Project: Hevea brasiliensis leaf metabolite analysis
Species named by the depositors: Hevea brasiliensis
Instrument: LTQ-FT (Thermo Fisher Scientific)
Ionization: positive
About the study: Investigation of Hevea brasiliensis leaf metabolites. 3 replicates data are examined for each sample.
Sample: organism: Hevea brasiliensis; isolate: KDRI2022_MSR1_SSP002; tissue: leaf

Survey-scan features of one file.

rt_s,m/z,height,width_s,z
2540,304.641,1.2e4,36,2
2540,556.289,7.3e3,8,-
2541,540.613,2.7e4,141,3
2541,379.039,2.1e4,26,-
2541,469.354,1.8e4,38,-
2541,309.991,1.1e4,316,-
2541,304.634,8.8e3,35,-
2541,1123.725,7.5e3,49,-
2543,311.995,1.6e4,48,-
2544,388.183,5.9e3,9,-
2544,404.203,5.7e3,8,-
2546,387.180,2.7e4,9,1
2546,425.136,2.3e4,9,1
2546,811.311,1.8e4,9,1
2546,432.238,1.7e4,13,-
2546,621.354,1.5e4,11,1
2546,764.209,1.2e4,13,1
2546,795.337,1.1e4,8,1
2546,762.212,1.0e4,11,1
2546,995.455,9.2e3,11,1
2546,409.151,8.2e3,11,1
2546,404.196,7.4e3,9,-
2546,445.234,7.2e3,13,-
2546,491.301,7.0e3,11,-
2546,387.170,6.7e3,9,-
2546,790.382,6.0e3,6,-
2547,599.386,1.3e4,12,1
2549,600.405,6.2e3,12,-
2549,249.206,5.8e3,17,-
2550,553.113,9.0e3,11,-
2550,358.164,7.2e3,7,-
2550,381.036,5.9e3,11,-
2550,599.423,5.4e3,10,-
2553,699.325,3.4e4,10,1
2553,694.370,3.1e4,10,1
2553,515.322,1.4e4,10,-
2553,761.327,1.2e4,11,-
2553,353.269,1.2e4,8,-
2553,767.345,1.1e4,11,1
2553,347.201,8.9e3,10,2
2553,615.405,8.6e3,11,1
2553,347.192,7.6e3,10,2
2553,349.680,6.4e3,8,-
2555,694.389,2.6e4,10,1
2555,699.345,2.5e4,10,1
2555,677.365,1.3e4,10,-
2555,677.344,9.1e3,10,1
2555,349.670,8.6e3,8,-
2557,670.401,9.4e3,15,-
2557,675.357,6.8e3,15,-
2560,236.184,1.3e4,18,-
2563,272.191,1.2e4,6,-
2563,405.208,5.5e3,21,-
2565,309.004,5.9e3,32,-
2568,249.204,8.5e3,14,-
2569,266.233,1.4e4,12,-
2569,249.202,1.0e4,15,-
2571,249.206,2.8e4,14,1
2571,271.183,2.4e4,17,1
2571,271.186,1.7e4,17,1
2571,379.038,1.5e4,18,-
2572,236.185,8.9e3,6,-
2574,821.908,1.1e4,56,-
2574,304.641,1.1e4,12,-
2575,249.207,1.8e4,6,-
2575,311.001,7.3e3,9,-
2583,405.208,5.9e3,20,2
2584,304.634,7.9e3,17,-
2586,469.354,1.8e4,39,-
2586,307.994,1.4e4,87,-
2586,304.641,1.1e4,12,-
2586,381.036,6.5e3,30,-
2586,311.001,5.9e3,9,-
2589,271.188,2.4e4,28,1
2590,380.032,3.3e4,35,-
2595,822.410,5.7e3,20,-
2597,304.641,1.1e4,29,-
2597,304.634,9.3e3,15,-
2597,405.196,5.6e3,12,-
2598,236.184,1.4e4,41,-
2598,309.004,5.9e3,23,-
2598,405.208,5.8e3,24,-
2606,311.001,6.7e3,52,-
2607,379.039,1.8e4,35,-
2607,311.995,1.7e4,18,-
2607,304.634,7.2e3,8,-
2607,405.208,6.0e3,47,2
2609,529.277,2.3e4,12,1
2609,355.284,7.8e3,7,-
2609,811.904,6.4e3,17,-
2609,541.275,6.1e3,12,-
2610,696.385,3.2e4,12,1
2610,661.380,3.1e4,11,1
2610,696.405,2.5e4,12,1
2610,769.360,1.3e4,12,1
2610,489.285,1.1e4,12,1
2610,499.327,1.0e4,12,-
2610,679.359,9.7e3,12,1
2610,524.322,8.8e3,11,-
2610,763.344,7.9e3,11,-
2610,1287.664,6.2e3,8,-
2610,717.346,6.0e3,8,-
2610,517.337,5.9e3,11,-
2613,350.686,1.1e4,9,2
2613,348.209,5.8e3,11,-
2615,348.200,5.3e3,11,-
2616,469.354,1.3e4,38,-
2625,271.189,8.4e3,8,-
2626,377.042,2.6e4,29,-
2626,381.036,8.1e3,10,-
2628,304.641,9.2e3,16,2
2631,811.903,5.5e3,19,-
2632,559.288,1.0e4,13,1
2634,541.281,7.0e3,8,-
2636,311.995,1.3e4,8,-
2636,304.634,6.2e3,13,-
2637,599.410,1.8e4,10,1
2637,379.039,1.5e4,30,-
2644,701.373,1.5e4,13,1
2644,696.417,1.3e4,13,1
2645,843.456,1.0e4,18,-
2645,309.004,5.3e3,19,-
2648,307.994,1.1e4,24,-
2648,271.188,9.1e3,26,-
2648,304.641,9.0e3,22,2
2648,541.281,7.6e3,37,-
2650,311.001,6.0e3,27,-
2652,380.032,2.6e4,8,-
2655,377.042,2.1e4,19,-
2655,469.353,1.3e4,13,1
2655,304.634,6.9e3,27,-
2661,309.999,3.2e4,6,-
2664,307.994,1.3e4,178,-
2664,304.641,8.9e3,16,-
2664,567.129,6.3e3,8,-
2664,405.208,5.4e3,48,-
2667,811.906,6.8e3,13,-
2672,236.184,1.0e4,8,-
2676,380.032,2.8e4,16,-
2676,377.042,1.9e4,24,1
2676,304.634,5.8e3,34,-
2677,304.641,7.3e3,15,2
2681,637.379,1.0e4,12,1
2681,475.327,5.6e3,10,-
2682,672.387,2.0e4,12,1
2682,677.342,1.8e4,12,1
2682,338.686,1.0e4,12,-
2682,745.360,9.1e3,10,1
2682,655.362,7.4e3,12,1
2682,493.337,7.1e3,12,-
2682,338.678,6.4e3,12,-
2682,655.380,6.2e3,13,-
2687,377.042,2.4e4,12,-
2687,337.235,2.0e4,14,-
2687,379.039,1.5e4,29,-
2687,311.995,1.5e4,60,1
2687,304.641,9.5e3,18,-
2687,469.354,9.2e3,25,-
2687,332.280,7.0e3,12,-
2693,516.323,8.3e3,7,-
2696,353.260,3.0e4,12,1
2696,515.304,1.7e4,12,1
2696,268.652,1.3e4,14,2
2696,890.354,1.1e4,10,1
2696,523.331,1.1e4,12,-
2696,1123.519,8.7e3,12,1
2696,266.168,8.1e3,14,-
2696,574.359,6.6e3,10,-
2696,1123.562,6.5e3,14,-
2696,1103.705,6.1e3,12,-
2696,309.004,5.9e3,19,-
2696,266.179,5.9e3,12,-
2698,266.169,2.6e4,10,2
2698,1011.627,2.3e4,12,1
2698,266.174,2.1e4,14,2
2698,1067.573,1.9e4,12,2
2698,525.808,1.6e4,8,2
2698,353.265,1.6e4,16,1
2698,266.172,1.3e4,14,-
2698,266.177,1.3e4,14,2
2698,1029.610,1.3e4,8,-
2698,525.790,1.2e4,10,2
2698,497.321,1.1e4,10,-
2698,523.313,1.0e4,10,2
2698,269.154,8.4e3,14,-
2698,268.650,6.0e3,14,-
2700,553.278,3.4e4,12,1
2700,537.314,3.2e4,14,1
2700,533.344,3.0e4,14,-
2700,583.415,2.0e4,12,1
2700,266.676,1.8e4,14,-
2700,335.258,1.3e4,10,-
2700,268.647,1.3e4,10,2
2700,534.295,1.3e4,12,2
2700,261.221,1.1e4,10,-
2700,248.656,1.1e4,10,-
2700,1119.606,9.8e3,14,1
2700,266.166,7.9e3,10,-
2700,525.820,7.8e3,8,2
2700,625.276,6.5e3,90,-
2700,268.654,6.2e3,14,-
2700,304.634,5.5e3,46,-
2702,605.292,1.4e4,20,-
2702,311.995,1.2e4,30,-
2702,843.456,1.1e4,14,-
2711,271.188,6.0e3,8,-
2713,271.188,7.0e3,34,-
2719,379.039,1.2e4,15,-
2719,304.641,9.3e3,26,2
2719,1140.656,6.6e3,24,-
2722,515.322,1.6e4,10,-
2722,353.269,1.4e4,10,-
2722,672.417,1.3e4,12,1
2722,677.373,1.2e4,10,-
2722,1051.618,8.5e3,10,-
2724,349.216,9.3e3,11,-
2724,532.342,9.0e3,16,-
2724,357.300,7.2e3,6,-
2724,1217.703,6.9e3,9,-
2724,537.296,5.3e3,17,-
2726,681.394,6.3e3,13,-
2728,681.407,3.3e4,15,1
2728,698.401,3.0e4,15,1
2728,703.355,2.6e4,13,1
2728,703.376,2.5e4,13,-
2728,663.395,1.5e4,13,1
2728,349.216,1.4e4,9,-
2728,349.208,1.1e4,13,2
2728,681.375,7.0e3,13,-
2728,351.685,5.8e3,11,-
2728,519.353,5.6e3,15,-
2730,380.032,2.0e4,22,-
2730,771.375,8.1e3,13,-
2736,379.038,1.1e4,9,-
2738,311.995,1.3e4,29,-
2738,811.403,9.0e3,78,-
2740,304.641,6.9e3,9,-
2741,377.042,1.6e4,29,-
2743,540.612,1.7e4,46,-
2747,380.032,2.2e4,14,1
2747,562.342,8.7e3,249,-
2747,271.188,6.1e3,21,-
2747,469.354,5.8e3,16,-
2748,304.641,6.9e3,22,-
2754,379.039,9.0e3,24,-
2757,540.612,1.3e4,53,1
2757,309.004,5.5e3,61,1
2760,311.995,1.1e4,12,-
2760,703.388,1.1e4,12,1
2764,698.433,1.2e4,12,1
2774,377.042,1.4e4,9,-
2776,380.032,1.7e4,17,-
2781,377.042,1.2e4,31,-
2786,379.039,6.7e3,9,-
2793,380.032,1.7e4,17,-
2797,539.319,3.4e4,11,1
2803,379.039,7.4e3,16,-
2811,325.144,8.4e3,9,-
2811,379.039,8.2e3,11,1
2847,380.032,1.6e4,20,1
2849,1123.647,3.5e4,274,1
2849,561.840,1.5e4,256,2
2849,561.818,1.0e4,272,2
2849,861.481,8.6e3,62,-
2849,856.526,8.4e3,74,1
2849,610.275,6.7e3,58,-
2851,883.463,5.3e3,38,-
2854,1139.654,9.9e3,308,1
2856,380.032,1.5e4,13,-
2856,377.042,1.1e4,18,-
2858,311.995,8.8e3,17,-
2858,527.205,6.2e3,8,-
2866,380.032,1.5e4,23,-
2866,379.039,6.1e3,11,-
2867,581.145,8.1e3,15,1
2873,643.253,6.8e3,22,1
2886,311.995,8.7e3,32,-
2891,377.042,9.8e3,33,-
2891,379.039,6.0e3,27,-
2891,510.364,5.3e3,13,-
2899,236.184,8.2e3,45,-
2899,970.530,5.7e3,14,1
2907,797.482,5.7e3,13,1
2911,610.275,6.0e3,57,-
2919,380.032,1.4e4,18,1
2921,561.840,1.5e4,87,-
2921,311.995,9.3e3,45,1
2921,379.039,6.0e3,20,-
2921,1124.729,6.0e3,170,1
2923,377.042,1.2e4,12,-
2927,541.335,1.2e4,15,1
2929,536.380,8.7e3,15,-
2931,235.181,3.5e4,9,1
2931,827.493,6.7e3,13,1
2944,311.996,6.4e3,22,-
2946,236.184,5.6e3,12,-
2953,380.032,1.6e4,22,-
2953,377.042,9.7e3,22,1
2959,691.404,8.6e3,24,1
2962,311.995,1.0e4,24,1
2962,1123.725,9.5e3,208,-
2962,758.446,6.0e3,20,-
2968,311.996,5.5e3,15,-
2972,827.493,5.3e3,15,1
2975,379.039,6.2e3,51,1
2985,527.184,1.3e4,10,1
2985,506.254,9.3e3,15,1
2987,511.209,2.2e4,13,1
2991,309.998,2.4e4,8,-
2991,236.184,6.4e3,24,-
2997,377.042,7.8e3,21,-
3004,540.612,2.3e4,11,3
3004,311.995,2.2e4,17,1
3004,307.994,2.0e4,16,1
3004,304.633,1.0e4,13,-
3004,311.988,6.6e3,11,-
3004,405.195,6.2e3,16,2
3007,307.998,1.9e4,13,1
3007,305.135,7.3e3,11,-
3007,405.447,5.5e3,16,-
3011,304.641,2.1e4,38,2
3011,304.635,1.7e4,14,2
3011,304.638,1.1e4,26,2
3011,626.345,5.6e3,26,-
3011,570.326,5.4e3,16,-
3013,1217.557,5.3e3,26,1
3018,397.212,7.2e3,9,-
3026,405.196,9.0e3,24,2
3028,405.212,9.5e3,10,-
3031,405.447,9.3e3,35,-
3031,308.001,7.1e3,12,-
3033,305.142,1.0e4,32,-
3033,305.136,9.2e3,18,-
3038,305.137,8.0e3,13,-
3041,405.455,7.2e3,67,-
3043,304.641,2.7e4,33,-
3043,397.213,1.6e4,36,1
3043,405.197,8.5e3,10,-
3043,203.096,7.8e3,18,-
3054,304.634,2.4e4,108,-
3054,822.412,1.6e4,66,-
3054,405.196,1.2e4,18,-
3054,405.459,1.1e4,65,-
3054,832.901,1.1e4,77,1
3054,305.142,1.0e4,31,-
3054,405.447,1.0e4,21,-
3054,405.205,8.4e3,113,-
3054,203.091,8.2e3,28,-
3054,609.239,7.8e3,59,-
3054,821.894,7.7e3,89,-
3054,1101.668,6.9e3,105,1
3054,821.863,5.9e3,104,1
3054,405.188,5.6e3,20,-
3061,553.262,5.5e3,36,-
3064,832.400,1.1e4,102,-
3064,203.096,1.1e4,10,-
3064,812.424,9.6e3,49,-
3064,609.304,8.6e3,13,-
3064,810.338,8.5e3,46,-
3069,305.136,1.0e4,36,-
3077,203.097,7.9e3,26,-
3077,203.091,5.5e3,36,3
3082,405.196,1.3e4,64,-
3090,203.097,1.4e4,13,3
3090,405.212,1.2e4,13,-
3090,308.001,9.8e3,36,-
3090,810.457,6.6e3,10,2
3090,203.094,6.2e3,10,3
3092,405.460,1.2e4,43,-
3092,822.396,5.7e3,15,-
3095,203.091,5.5e3,36,-
3117,829.392,2.6e4,13,2
3117,553.263,1.5e4,10,3
3117,570.327,7.5e3,15,2
3123,305.137,1.1e4,16,-
3123,308.001,1.1e4,39,-
3134,405.458,9.9e3,21,-
3151,829.875,5.7e3,35,-
3154,405.209,1.6e4,35,-
3154,405.459,1.4e4,27,-
3154,309.998,1.2e4,33,-
3154,821.392,9.0e3,35,-
3154,635.298,6.1e3,35,-
3154,405.214,5.6e3,35,2
3156,308.001,1.2e4,11,-
3156,609.239,9.3e3,13,1
3156,818.415,8.8e3,18,2
3156,203.091,8.4e3,20,3
3156,810.339,7.7e3,20,2
3156,808.408,5.3e3,33,1
3158,304.641,3.3e4,16,2
3158,397.213,3.0e4,18,1
3158,304.634,2.9e4,19,2
3158,607.266,2.7e4,35,1
3158,625.276,2.5e4,27,1
3158,829.390,2.4e4,25,2
3158,405.196,1.9e4,11,2
3158,405.447,1.7e4,16,-
3158,631.263,1.5e4,33,1
3158,832.400,1.2e4,18,2
